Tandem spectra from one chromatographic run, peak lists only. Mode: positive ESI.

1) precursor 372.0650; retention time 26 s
large: 196.0330. medium: 197.0370 / 220.9996. small: 80.9446 / 132.9891 / 135.0038 / 149.0168 / 160.9820 / 191.0777 / 203.0002.

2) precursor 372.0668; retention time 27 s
large: 196.0336. medium: 135.0004 / 220.9986 / 372.0665. small: 158.9997 / 160.9851 / 162.9918 / 195.9972 / 197.0424.

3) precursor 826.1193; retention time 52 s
large: 188.0709 / 622.0340. medium: 205.0970 / 623.0357. small: 146.0585 / 189.0719 / 206.1029.

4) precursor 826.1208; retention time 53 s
large: 188.0688 / 622.0266. medium: 205.0961 / 623.0297. small: 146.0584 / 189.0709 / 540.0055 / 624.0291.

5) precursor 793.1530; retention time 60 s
large: 172.1327. medium: 154.1217 / 173.1357. small: 137.0947 / 155.1232.

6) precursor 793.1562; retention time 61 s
large: 172.1326. medium: 154.1219 / 173.1358. small: 137.0937 / 155.1230.

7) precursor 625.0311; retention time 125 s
large: 622.0291 / 623.0307. medium: 540.0042. small: 393.9695 / 413.9768 / 455.9872 / 475.9919 / 477.9910 / 541.0076 / 558.0192.

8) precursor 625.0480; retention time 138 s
large: 622.0287 / 623.0331. medium: 540.0049. small: 393.9726 / 413.9746 / 455.9877 / 475.9914 / 477.9901 / 541.0064 / 558.0154.

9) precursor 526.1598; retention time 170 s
large: 106.0640 / 174.0585 / 175.0839 / 307.1093 / 324.1393 / 333.0879. medium: 128.0517 / 160.0446 / 201.0679 / 279.1123.

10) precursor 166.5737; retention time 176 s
large: 128.0480 / 135.0463 / 136.0533 / 148.0555 / 155.0591 / 161.0257 / 163.0662. medium: 116.0497 / 134.0567 / 161.0537.

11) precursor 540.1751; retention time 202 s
large: 106.0649 / 160.0416 / 178.0850 / 201.0649 / 259.0702 / 333.0889. medium: 173.0700 / 206.0803 / 223.1081 / 264.0963.

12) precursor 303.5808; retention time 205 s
large: 114.0371 / 160.0424 / 207.0648. medium: 106.0659 / 115.0846 / 171.0422 / 189.0520 / 217.0492 / 247.0455 / 265.0489.

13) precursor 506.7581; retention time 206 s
large: 129.1018. medium: 84.0782 / 173.0894 / 180.1123 / 197.1284 / 213.0872 / 215.1380 / 226.1177 / 244.1285 / 332.1411.

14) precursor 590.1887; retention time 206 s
large: 352.1245 / 430.1001 / 468.2187. medium: 270.1222 / 271.0706 / 353.1285 / 387.1621 / 431.0972 / 436.1951 / 469.2210.

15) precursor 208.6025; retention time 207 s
large: 110.0954 / 205.0176. medium: 121.0317 / 164.0503 / 177.0220 / 178.0535 / 189.0454 / 191.0596 / 192.0092 / 203.0619.

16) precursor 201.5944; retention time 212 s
large: 108.0829 / 110.0941 / 121.0298 / 122.0374 / 150.0608 / 174.0406 / 177.0224 / 191.0572. medium: 182.0929 / 188.0506.

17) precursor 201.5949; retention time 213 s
large: 110.0959. medium: 121.0316 / 135.0452 / 150.0357 / 152.0441 / 177.0205 / 188.0475 / 190.0313 / 190.0489 / 192.0110.

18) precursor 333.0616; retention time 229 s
large: 226.0738 / 241.0960. medium: 198.0814 / 213.1024 / 227.1166 / 229.0968 / 240.0882 / 255.1128 / 283.1080. small: 225.0668.

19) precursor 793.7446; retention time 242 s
large: 213.0869 / 284.1239 / 339.2031 / 514.1799. medium: 183.1502 / 203.0659 / 211.1419 / 328.1099 / 763.9286 / 764.4286.

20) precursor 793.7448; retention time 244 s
large: 185.0927 / 213.0859 / 284.1237 / 339.2044. medium: 183.1451 / 211.1428 / 214.0904 / 230.1177 / 443.1428 / 514.1749.

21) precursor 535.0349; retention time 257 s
large: 188.0709 / 302.9874 / 348.9773. medium: 278.9878 / 293.9584 / 301.9790 / 303.9916 / 304.9878 / 319.9892 / 347.9682.

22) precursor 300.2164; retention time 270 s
large: 100.0766 / 128.0704 / 142.0862. medium: 129.0726 / 188.0902 / 189.0965 / 225.1051 / 254.2139. small: 143.0875 / 255.2163.

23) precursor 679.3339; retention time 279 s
large: 192.1026. medium: 193.1048 / 220.0924 / 264.0888 / 301.1545 / 317.1812 / 343.1607 / 389.1680 / 429.1707 / 492.2490.

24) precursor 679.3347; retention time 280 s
large: 192.1010. medium: 193.1046 / 220.0983 / 264.0871 / 301.1540 / 317.1871 / 343.1633 / 429.1650 / 492.2459 / 554.2484.

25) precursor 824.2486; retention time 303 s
large: 120.0786 / 207.1113 / 235.1082. medium: 110.0711 / 129.1011 / 136.0746 / 159.0928 / 208.1152 / 244.0903 / 310.1689.

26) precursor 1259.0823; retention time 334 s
large: 248.1258 / 416.2091. medium: 136.0780 / 147.0741 / 169.0982 / 230.1129 / 270.1416 / 398.2004 / 417.2116 / 440.2133.

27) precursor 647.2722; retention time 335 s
large: 299.1387. medium: 205.0989 / 207.1129 / 267.1075 / 299.0854 / 300.1410 / 327.1334 / 329.1434 / 443.1848 / 647.2685.

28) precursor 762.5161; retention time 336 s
large: 184.0723. medium: 120.0779 / 136.0739 / 159.0880 / 165.0585 / 185.0775 / 207.1107 / 244.1378 / 267.1434. small: 147.1024.

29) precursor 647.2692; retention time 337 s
large: 299.1363. medium: 300.1458 / 301.1506 / 441.1632 / 647.2688. small: 190.0862 / 255.1181 / 286.1158 / 299.1008 / 301.1201.

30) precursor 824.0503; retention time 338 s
large: 120.0797 / 129.1008 / 207.1111 / 235.1060. medium: 103.0515 / 121.0865 / 159.0777 / 159.0912 / 184.0722 / 310.1806.

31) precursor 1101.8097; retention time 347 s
large: 120.0803 / 136.0752 / 248.1240 / 416.2098. medium: 129.1015 / 147.0741 / 216.0941 / 270.1476 / 417.2119 / 440.2051.

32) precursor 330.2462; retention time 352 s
large: 125.0237 / 167.0341. medium: 139.0361. small: 83.0478 / 97.0304 / 126.0273 / 157.0457 / 168.0381 / 241.1042 / 243.1461.

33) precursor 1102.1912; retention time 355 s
large: 120.0796 / 136.0748 / 248.1247 / 416.2134. medium: 129.1028 / 147.0757 / 230.1083 / 398.2043 / 417.2173 / 440.2122.

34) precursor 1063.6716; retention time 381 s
large: 184.0726 / 520.3394 / 544.3395. medium: 104.1065 / 521.3423 / 542.3205 / 545.3430 / 1063.6730. small: 502.3288 / 526.3289.

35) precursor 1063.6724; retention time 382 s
large: 104.1062 / 184.0731 / 520.3394 / 542.3209 / 544.3381. medium: 483.2486 / 521.3423 / 543.3236 / 545.3417 / 1063.6721.

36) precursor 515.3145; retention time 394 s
large: 104.1064 / 313.2723 / 459.2486. medium: 146.9818 / 184.0728 / 216.9778 / 478.3315. small: 86.0976 / 240.0977 / 479.3353.

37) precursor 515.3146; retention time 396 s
large: 313.2727 / 459.2459. medium: 104.1061 / 146.9807 / 184.0720 / 216.9810. small: 86.0981 / 198.9691 / 228.9742 / 478.3221.

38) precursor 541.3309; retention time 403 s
large: 104.1059 / 485.2634. medium: 146.9828 / 184.0729 / 339.2888 / 475.2137 / 504.3456. small: 216.9778 / 240.0997 / 486.2643.

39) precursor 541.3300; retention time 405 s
large: 104.1070 / 485.2631. medium: 146.9816 / 184.0728 / 339.2899 / 475.2153 / 486.2657 / 504.3428. small: 216.9779 / 240.0967.

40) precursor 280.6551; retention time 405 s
large: 104.1050 / 184.0731 / 190.9633 / 216.9771. medium: 136.9295 / 149.0127 / 162.9466 / 172.9547 / 198.9684 / 228.9775.

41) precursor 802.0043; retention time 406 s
large: 184.0728. medium: 104.1088 / 185.0744 / 444.2650 / 485.2624 / 504.3472 / 544.3361. small: 445.2666 / 502.3257 / 545.3351.

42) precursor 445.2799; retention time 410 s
large: 167.0693 / 169.0494 / 195.0650 / 223.0599. medium: 141.0546 / 149.0585 / 151.0756 / 169.0866 / 197.0793 / 241.0691.

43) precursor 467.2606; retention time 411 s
large: 467.2619. medium: 292.2985 / 465.2443. small: 167.0640 / 169.0502 / 195.0633 / 225.0722 / 293.2794 / 293.3045 / 310.3163.

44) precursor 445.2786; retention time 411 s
large: 149.0586 / 151.0740 / 167.0699 / 195.0643 / 223.0586. medium: 121.0641 / 169.0487 / 193.0499 / 221.0441 / 241.0708.

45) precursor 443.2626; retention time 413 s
large: 179.0332 / 221.0443. medium: 149.0611 / 151.0399 / 180.0368 / 193.0502 / 195.0639 / 222.0483 / 223.0585 / 239.0544.

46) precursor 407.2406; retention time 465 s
large: 184.0750 / 264.2658 / 407.2411. medium: 124.9976 / 163.0130 / 185.0758 / 189.0013. small: 97.0878 / 264.2360 / 331.2180.

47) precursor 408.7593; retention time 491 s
large: 184.0707 / 264.2669. medium: 86.0973 / 124.9994 / 163.0176 / 174.9908 / 189.0040. small: 149.0150 / 229.0499 / 262.2511.

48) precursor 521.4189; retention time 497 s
large: 167.0702 / 184.0729 / 195.0643 / 223.0610 / 223.1312 / 241.0717 / 251.1269. medium: 149.0595 / 168.0727 / 467.2626.

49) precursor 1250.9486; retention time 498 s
large: 184.0747 / 782.5676 / 783.5729. medium: 146.9848 / 599.5037 / 723.4930 / 808.5825 / 809.5853. small: 724.4924 / 810.6085.

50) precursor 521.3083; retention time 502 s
large: 184.0729 / 521.3097. medium: 149.0600 / 167.0678 / 195.0654 / 196.0668 / 223.0596 / 241.0704 / 465.2415. small: 151.0726.

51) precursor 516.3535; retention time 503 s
large: 179.0341 / 221.0438. medium: 151.0753 / 167.0712 / 193.0460 / 195.0656 / 213.0731 / 223.0618 / 241.0690 / 251.1257.

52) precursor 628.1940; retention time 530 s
large: 223.0637 / 225.0420 / 299.0615 / 355.0707 / 359.0248. medium: 224.0669 / 281.0514 / 285.0114 / 300.0596 / 356.0689.

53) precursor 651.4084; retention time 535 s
large: 651.4062. medium: 184.0696 / 595.3482 / 649.3879. small: 233.1551 / 540.2885 / 596.3479 / 596.3937.

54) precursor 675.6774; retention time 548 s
large: 184.0730 / 338.3407. medium: 303.3029 / 321.3131 / 339.3442. small: 109.0997 / 125.0001 / 149.1326 / 191.1772 / 226.2146.

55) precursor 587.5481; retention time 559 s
large: 587.5491. small: 121.1001 / 184.0704 / 252.2627 / 391.9724 / 558.0051 / 559.0272 / 586.0381.

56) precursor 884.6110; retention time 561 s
large: 305.9790 / 884.6129. medium: 184.0735 / 283.9977 / 627.5350. small: 104.1092 / 267.9958 / 283.0211 / 306.9840 / 882.4999.

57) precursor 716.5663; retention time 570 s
large: 184.0729 / 264.2678. medium: 252.2678 / 265.2652. small: 185.0699 / 282.2758 / 518.4896 / 519.4858 / 520.5089 / 536.4976.

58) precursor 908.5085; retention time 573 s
large: 283.0168 / 305.9812. medium: 104.1056 / 184.0683 / 265.0011 / 267.9985 / 283.9975 / 306.9807 / 627.5227 / 908.5084.

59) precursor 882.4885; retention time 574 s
large: 184.0703 / 305.9808. medium: 185.0757 / 283.0176 / 303.9832 / 306.9831 / 307.9817 / 882.4918. small: 283.2579 / 577.5144.

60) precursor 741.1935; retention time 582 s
large: 167.0555 / 184.0720 / 239.0945 / 299.0609 / 300.0620 / 359.0282. medium: 149.0444 / 225.0433 / 313.2688 / 415.0396.

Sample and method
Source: Homo sapiens
MS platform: maXis
Sample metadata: material: plasma
Dataset: S aureus infection biomarkers
